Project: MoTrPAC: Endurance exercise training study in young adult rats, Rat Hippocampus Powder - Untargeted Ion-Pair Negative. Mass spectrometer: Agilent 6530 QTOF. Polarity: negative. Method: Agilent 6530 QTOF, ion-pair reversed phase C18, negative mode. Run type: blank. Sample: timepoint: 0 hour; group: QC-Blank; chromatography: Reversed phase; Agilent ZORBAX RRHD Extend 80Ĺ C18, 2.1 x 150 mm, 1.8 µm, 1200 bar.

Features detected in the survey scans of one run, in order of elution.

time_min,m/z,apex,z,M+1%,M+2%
13.68,535.013,1.3e3,-,-,-
13.68,529.009,1.2e3,-,-,-
13.68,888.066,1.2e3,-,-,-
13.68,1124.207,1.2e3,-,-,-
13.68,935.047,1.1e3,-,-,-
13.68,954.049,1.1e3,-,-,-
13.68,505.003,1.0e3,-,-,-
13.68,959.056,9.5e2,-,-,-
13.68,963.053,8.4e2,-,-,-
13.69,788.047,2.1e3,-,-,-
13.69,847.053,2.0e3,-,-,-
13.69,702.040,1.9e3,-,-,-
13.69,551.022,1.9e3,-,-,-
13.69,798.053,1.9e3,-,-,-
13.69,579.015,1.8e3,-,-,-
13.69,854.057,1.8e3,-,-,-
13.69,822.053,1.8e3,-,-,-
13.69,609.028,1.7e3,-,-,-
13.69,573.013,1.7e3,-,-,-
13.69,865.063,1.6e3,1,76,-
13.69,880.056,1.5e3,-,-,-
13.69,652.027,1.5e3,-,-,-
13.69,858.059,1.5e3,-,-,-
13.69,654.040,1.4e3,-,-,-
13.69,480.998,1.3e3,-,-,-
13.69,644.030,1.2e3,-,-,-
13.69,884.074,1.1e3,-,-,-
13.69,918.059,1.0e3,-,-,-
13.71,716.037,2.1e3,-,-,-
13.71,848.061,1.9e3,1,86,-
13.71,828.054,1.9e3,-,-,-
13.71,710.042,1.8e3,-,-,-
13.71,790.049,1.8e3,-,-,-
13.71,447.136,1.8e3,-,-,-
13.71,798.041,1.8e3,-,-,-
13.71,511.013,1.6e3,-,-,-
13.71,672.047,1.6e3,-,-,-
13.71,907.050,1.4e3,-,-,-
13.71,624.021,1.4e3,-,-,-
13.71,549.016,1.2e3,-,-,-
13.71,606.014,1.1e3,-,-,-
13.71,395.149,9.2e2,-,-,-
13.71,950.063,7.6e2,-,-,-
13.73,720.038,2.1e3,-,-,-
13.73,758.046,2.1e3,-,-,-
13.73,762.044,2.1e3,-,-,-
13.73,808.056,2.0e3,-,-,-
13.73,784.054,2.0e3,-,-,-
13.73,764.047,2.0e3,-,-,-
13.73,724.044,2.0e3,-,-,-
13.73,500.249,1.9e3,-,-,-
13.73,581.015,1.9e3,-,-,-
13.73,802.059,1.9e3,-,-,-
13.73,585.008,1.8e3,-,-,-
13.73,744.035,1.8e3,-,-,-
13.73,625.031,1.8e3,-,-,-
13.73,830.053,1.7e3,-,-,-
13.73,700.029,1.7e3,-,-,-
13.73,832.057,1.7e3,-,-,-
13.73,782.040,1.6e3,-,-,-
13.73,872.060,1.5e3,-,-,-
13.73,890.061,1.2e3,-,-,-
13.73,910.061,1.2e3,-,-,-
13.73,896.053,1.1e3,-,-,-
13.73,525.009,9.9e2,-,-,-
13.74,740.042,2.1e3,-,-,-
13.74,782.054,2.0e3,-,-,-
13.74,801.047,1.9e3,-,-,-
13.74,690.040,1.9e3,-,-,-
13.74,770.054,1.8e3,-,-,-
13.74,766.057,1.7e3,-,-,-
13.74,786.048,1.7e3,-,-,-
13.74,870.066,1.5e3,-,-,-
13.74,634.020,1.3e3,-,-,-
13.74,891.044,1.2e3,-,-,-
13.74,901.070,9.8e2,-,-,-
13.74,564.020,7.8e2,-,-,-
13.76,635.018,2.1e3,-,-,-
13.76,796.044,1.9e3,-,-,-
13.76,836.057,1.8e3,-,-,-
13.76,894.056,1.1e3,-,-,-
13.76,932.068,9.5e2,-,-,-
13.76,900.070,9.3e2,-,-,-
13.76,987.067,7.1e2,-,-,-
13.78,726.037,2.0e3,-,-,-
13.78,812.045,2.0e3,-,-,-
13.78,804.055,1.9e3,-,-,-
13.78,794.052,1.8e3,-,-,-
13.78,714.040,1.6e3,-,-,-
13.78,780.059,1.5e3,-,-,-
13.78,862.068,1.4e3,-,-,-
13.79,542.331,2.1e3,-,-,-
13.79,659.020,2.0e3,-,-,-
13.79,615.014,2.0e3,-,-,-
13.79,539.358,1.8e3,-,-,-
13.79,596.000,1.7e3,-,-,-
13.79,678.018,1.6e3,-,-,-
13.79,842.051,1.6e3,-,-,-
13.79,806.053,1.6e3,-,-,-
13.79,664.029,1.6e3,-,-,-
13.79,873.062,1.5e3,-,-,-
13.79,885.064,1.4e3,-,-,-
13.79,870.055,1.4e3,-,-,-
13.79,712.412,1.2e3,-,-,-
13.79,875.051,1.1e3,-,-,-
13.79,1039.029,8.3e2,-,-,-
13.81,667.015,2.0e3,-,-,-
13.81,775.042,2.0e3,-,-,-
13.81,445.304,1.7e3,-,-,-
13.81,785.044,1.6e3,-,-,-
13.81,820.058,1.6e3,-,-,-
13.81,864.064,1.6e3,-,-,-
13.81,853.055,1.5e3,-,-,-
13.81,876.048,1.4e3,-,-,-
13.81,676.031,1.3e3,-,-,-
13.81,872.058,1.2e3,-,-,-
13.81,930.073,1.0e3,-,-,-
13.81,892.058,1.0e3,-,-,-
13.83,796.056,2.0e3,-,-,-
13.83,827.042,1.8e3,-,-,-
13.83,392.976,1.5e3,-,-,-
13.84,772.061,2.0e3,-,-,-
13.84,783.051,1.9e3,-,-,-
13.84,794.037,1.7e3,-,-,-
13.84,629.012,1.6e3,-,-,-
13.84,706.050,1.3e3,-,-,-
13.84,892.074,9.7e2,-,-,-
13.86,861.033,1.5e3,-,-,-
13.86,722.034,1.4e3,-,-,-
13.88,789.049,2.0e3,-,-,-
13.88,760.038,1.9e3,-,-,-
13.88,737.024,1.8e3,-,-,-
13.88,848.068,1.7e3,-,-,-
13.88,802.051,1.7e3,-,-,-
13.88,655.018,1.7e3,-,-,-
13.88,786.058,1.6e3,-,-,-
13.88,718.029,1.5e3,-,-,-
13.88,886.060,1.2e3,-,-,-
13.88,874.044,1.2e3,-,-,-
13.88,1011.024,1.1e3,-,-,-
13.88,658.036,1.0e3,-,-,-
13.89,514.361,2.0e3,-,-,-
13.89,779.034,1.8e3,-,-,-
13.89,665.024,1.7e3,-,-,-
13.89,801.035,1.7e3,-,-,-
13.89,898.057,1.3e3,-,-,-
13.89,1101.056,1.2e3,-,-,-
13.89,934.071,1.2e3,-,-,-
13.89,843.042,1.1e3,-,-,-
13.91,694.028,1.7e3,-,-,-
13.91,985.007,1.6e3,-,-,-
13.91,653.013,1.6e3,-,-,-
13.91,641.013,1.6e3,-,-,-
13.91,707.038,1.4e3,-,-,-
13.91,873.052,1.3e3,1,84,-
13.91,850.046,1.2e3,-,-,-
13.91,904.060,1.2e3,-,-,-
13.91,328.197,1.1e3,-,-,-
13.93,757.033,1.9e3,-,-,-
13.93,685.024,1.8e3,-,-,-
13.93,840.063,1.8e3,-,-,-
13.93,756.043,1.7e3,-,-,-
13.93,100.934,1.6e3,-,-,-
13.93,513.993,1.6e3,-,-,-
13.93,738.041,1.5e3,-,-,-
13.93,717.017,1.5e3,-,-,-
13.93,647.011,1.4e3,-,-,-
13.93,784.059,1.4e3,-,-,-
13.93,902.060,1.2e3,-,-,-
13.93,280.157,1.2e3,-,-,-
13.93,845.046,1.1e3,-,-,-
13.93,890.068,1.0e3,-,-,-
13.93,704.026,9.5e2,-,-,-
13.93,485.279,9.2e2,-,-,-
13.94,834.057,2.1e3,-,-,-
13.94,305.022,2.1e3,-,-,-
13.94,761.034,1.8e3,-,-,-
13.94,749.044,1.6e3,-,-,-
13.94,846.059,1.4e3,-,-,-
13.94,635.007,1.4e3,-,-,-
13.94,627.015,1.3e3,-,-,-
13.94,979.046,1.3e3,-,-,-
13.94,516.970,1.2e3,-,-,-
13.94,1021.055,1.2e3,-,-,-
13.94,905.055,1.1e3,-,-,-
13.94,716.036,1.0e3,-,-,-
13.94,920.062,9.8e2,-,-,-
13.94,925.044,9.7e2,-,-,-
13.94,933.047,9.1e2,-,-,-
13.96,283.264,2.1e3,-,-,-
13.96,1115.041,2.0e3,-,-,-
13.96,593.013,1.5e3,-,-,-
13.96,828.038,1.5e3,-,-,-
13.96,753.036,1.5e3,-,-,-
13.96,838.059,1.4e3,-,-,-
13.96,812.020,1.3e3,-,-,-
13.96,477.950,1.2e3,-,-,-
13.96,1035.044,1.1e3,-,-,-
13.96,885.050,1.1e3,-,-,-
13.96,943.041,1.1e3,-,-,-
13.97,546.266,2.0e3,-,-,-
13.97,729.026,1.9e3,-,-,-
13.97,1073.040,1.6e3,-,-,-
13.97,1113.055,1.4e3,-,-,-
13.97,911.020,1.2e3,-,-,-
13.97,840.044,1.0e3,-,-,-
13.97,941.041,1.0e3,-,-,-
13.97,977.042,1.0e3,-,-,-
13.97,698.031,1.0e3,-,-,-
13.97,920.051,9.8e2,-,-,-
13.97,963.044,9.5e2,-,-,-
13.99,1107.052,2.1e3,-,-,-
13.99,1131.055,2.0e3,1,62,-
13.99,1117.049,1.9e3,-,-,-
13.99,1171.051,1.8e3,-,-,-
13.99,1075.052,1.8e3,-,-,-
13.99,1127.052,1.7e3,-,-,-
13.99,1095.046,1.7e3,-,-,-
13.99,1173.052,1.7e3,-,-,-
13.99,1187.059,1.7e3,-,-,-
13.99,1163.060,1.6e3,-,-,-
13.99,1141.055,1.6e3,-,-,-
13.99,1175.058,1.5e3,-,-,-
13.99,661.014,1.4e3,-,-,-
13.99,911.037,1.4e3,-,-,-
13.99,1015.047,1.3e3,1,73,-
13.99,1150.062,1.3e3,-,-,-
13.99,894.060,1.3e3,-,-,-
13.99,663.013,1.3e3,-,-,-
13.99,1092.060,1.2e3,-,-,-
13.99,966.046,1.1e3,-,-,-
13.99,922.062,1.1e3,-,-,-
13.99,1039.226,1.1e3,-,-,-
13.99,1030.055,9.7e2,-,-,-
13.99,900.073,9.3e2,-,-,-
13.99,914.054,8.7e2,-,-,-
14.01,1151.060,2.0e3,-,-,-
14.01,1185.056,1.9e3,-,-,-
14.01,1057.046,1.7e3,-,-,-
14.01,1099.064,1.6e3,-,-,-
14.01,1077.055,1.6e3,-,-,-
14.01,377.190,1.5e3,-,-,-
14.01,725.030,1.5e3,-,-,-
14.01,1089.045,1.5e3,-,-,-
14.01,1001.045,1.5e3,-,-,-
14.01,1033.054,1.4e3,-,-,-
14.01,856.065,1.4e3,-,-,-
14.01,1005.045,1.3e3,-,-,-
14.01,1063.039,1.3e3,-,-,-
14.01,810.048,1.2e3,-,-,-
14.01,1037.047,1.2e3,-,-,-
14.01,407.264,1.2e3,-,-,-
14.01,858.051,1.1e3,-,-,-
14.01,1164.080,1.1e3,-,-,-
14.01,1094.066,1.0e3,-,-,-
14.01,1192.077,1.0e3,-,-,-
14.01,965.045,9.9e2,-,-,-
14.01,875.037,9.5e2,-,-,-
14.02,985.026,2.1e3,-,-,-
14.02,1183.053,2.0e3,-,-,-
14.02,1179.055,1.9e3,-,-,-
14.02,1181.061,1.9e3,-,-,-
14.02,1085.047,1.9e3,1,61,-
14.02,1003.042,1.5e3,-,-,-
14.02,1013.048,1.5e3,-,-,-
14.02,1159.060,1.5e3,-,-,-
14.02,1047.037,1.4e3,-,-,-
14.02,982.030,1.3e3,-,-,-
14.02,617.017,1.3e3,-,-,-
14.02,1048.060,1.2e3,-,-,-
14.02,1110.059,1.2e3,-,-,-
14.02,613.006,1.2e3,-,-,-
14.02,993.049,1.2e3,-,-,-
14.02,947.030,1.1e3,-,-,-
14.02,1009.050,1.1e3,-,-,-
14.02,1138.059,1.1e3,-,-,-
14.02,862.049,1.1e3,-,-,-
14.02,989.037,1.1e3,-,-,-
14.02,946.048,9.9e2,-,-,-
14.02,512.308,9.5e2,-,-,-
14.04,1145.055,2.1e3,1,51,93
14.04,468.286,2.0e3,-,-,-
14.04,1097.053,2.0e3,-,-,-
14.04,1125.056,1.9e3,-,-,-
14.04,1081.043,1.8e3,-,-,-
14.04,1027.045,1.8e3,-,-,-
14.04,1111.058,1.8e3,-,-,-
14.04,1135.052,1.7e3,-,-,-
14.04,1177.054,1.7e3,-,-,-
14.04,1080.063,1.6e3,-,-,-
14.04,1191.056,1.6e3,-,-,-
14.04,1093.050,1.5e3,-,-,-
14.04,1043.041,1.5e3,-,-,-
14.04,870.063,1.5e3,-,-,-
14.04,1103.049,1.5e3,-,-,-
14.04,1065.043,1.5e3,-,-,-
14.04,486.260,1.4e3,-,-,-
14.04,1154.064,1.3e3,1,115,-
14.04,917.043,1.3e3,-,-,-
14.04,973.040,1.3e3,-,-,-
14.04,1017.046,1.3e3,-,-,-
14.04,1136.069,1.2e3,-,-,-
14.04,1176.059,1.2e3,-,-,-
14.04,947.044,1.1e3,-,-,-
14.04,1198.052,1.1e3,-,-,-
14.04,1128.060,9.9e2,-,-,-
14.04,974.057,9.1e2,-,-,-
14.04,945.037,9.1e2,-,-,-
14.06,1031.053,1.5e3,-,-,-
14.06,1186.054,1.3e3,-,-,-
14.06,999.033,1.3e3,-,-,-
14.06,1024.042,1.1e3,-,-,-
14.06,967.036,1.1e3,-,-,-
14.06,916.043,1.1e3,-,-,-
14.07,943.017,1.4e3,-,-,-
14.07,899.015,1.3e3,-,-,-
14.07,934.036,1.1e3,-,-,-
14.07,762.012,9.0e2,-,-,-
14.07,780.018,8.5e2,-,-,-
14.09,255.225,1.7e3,-,-,-
14.09,1190.047,1.7e3,-,-,-
14.09,1166.044,1.6e3,-,-,-
14.09,1019.021,1.4e3,-,-,-
14.09,510.997,1.2e3,-,-,-
14.09,987.032,1.2e3,-,-,-
14.09,854.024,1.2e3,-,-,-
14.09,638.971,9.8e2,-,-,-
14.09,664.989,9.7e2,-,-,-
14.09,772.020,9.4e2,-,-,-
14.09,910.034,9.0e2,-,-,-
14.11,1169.024,2.1e3,-,-,-
14.11,1139.021,2.0e3,-,-,-
14.11,1013.010,1.8e3,-,-,-
14.11,896.994,1.4e3,-,-,-
14.11,941.003,1.4e3,-,-,-
14.11,1096.027,1.3e3,-,-,-
14.11,1108.037,1.3e3,-,-,-
14.11,1006.012,1.2e3,-,-,-
14.11,861.003,1.1e3,-,-,-
14.11,879.004,8.2e2,-,-,-
14.12,1187.023,2.0e3,-,-,-
14.12,997.009,1.7e3,-,-,-
14.12,1080.026,1.6e3,-,-,-
14.12,1048.024,1.5e3,-,-,-
14.12,595.977,1.4e3,-,-,-
14.12,906.032,1.2e3,-,-,-
14.12,675.004,1.2e3,-,-,-
14.14,1084.046,1.5e3,-,-,-
14.14,1086.037,1.4e3,-,-,-
14.14,921.015,1.1e3,-,-,-
14.14,855.026,9.5e2,-,-,-
14.16,1071.010,2.1e3,-,-,-
14.16,1195.019,2.1e3,-,-,-
14.16,1053.015,2.0e3,-,-,-
14.16,1087.016,1.9e3,-,-,-
14.16,1037.013,1.8e3,-,-,-
14.16,399.310,1.8e3,-,-,-
14.16,1118.031,1.7e3,-,-,-
14.16,1009.005,1.7e3,-,-,-
14.16,1142.032,1.5e3,-,-,-
14.16,931.011,1.5e3,-,-,-
14.16,392.960,1.4e3,-,-,-
14.16,936.030,1.4e3,-,-,-
14.16,1124.171,1.4e3,-,-,-
14.16,960.020,1.4e3,-,-,-
14.16,1156.038,1.4e3,-,-,-
14.16,481.286,1.3e3,-,-,-
14.16,834.020,1.3e3,-,-,-
14.16,874.011,1.0e3,-,-,-
14.16,945.032,9.8e2,-,-,-
14.16,346.284,9.2e2,-,-,-
14.17,1095.011,2.1e3,-,-,-
14.17,1163.015,2.1e3,-,-,-
14.17,1119.011,2.1e3,-,-,-
14.17,1041.009,1.9e3,-,-,-
14.17,1093.012,1.9e3,-,-,-
14.17,1021.006,1.6e3,-,-,-
14.17,993.014,1.4e3,-,-,-
14.17,516.951,1.3e3,-,-,-
14.17,955.007,1.2e3,-,-,-
14.17,926.017,9.8e2,-,-,-
14.17,864.994,8.8e2,-,-,-
14.19,1033.008,1.9e3,-,-,-
14.19,976.991,1.5e3,-,-,-
14.19,956.005,1.4e3,-,-,-
14.19,950.013,1.4e3,-,-,-
14.19,932.998,1.4e3,-,-,-
14.19,910.979,1.3e3,-,-,-
14.19,904.988,1.3e3,-,-,-
14.21,918.995,2.0e3,-,-,-
14.21,1065.003,2.0e3,-,-,-
14.21,1160.013,1.9e3,-,-,-
14.21,1081.003,1.9e3,-,-,-
14.21,1043.017,1.8e3,-,-,-
14.21,1051.001,1.8e3,-,-,-
14.21,991.004,1.7e3,-,-,-
14.21,978.999,1.6e3,-,-,-
14.21,968.012,1.5e3,-,-,-
14.21,255.222,1.5e3,-,-,-
14.21,888.993,1.3e3,1,75,-
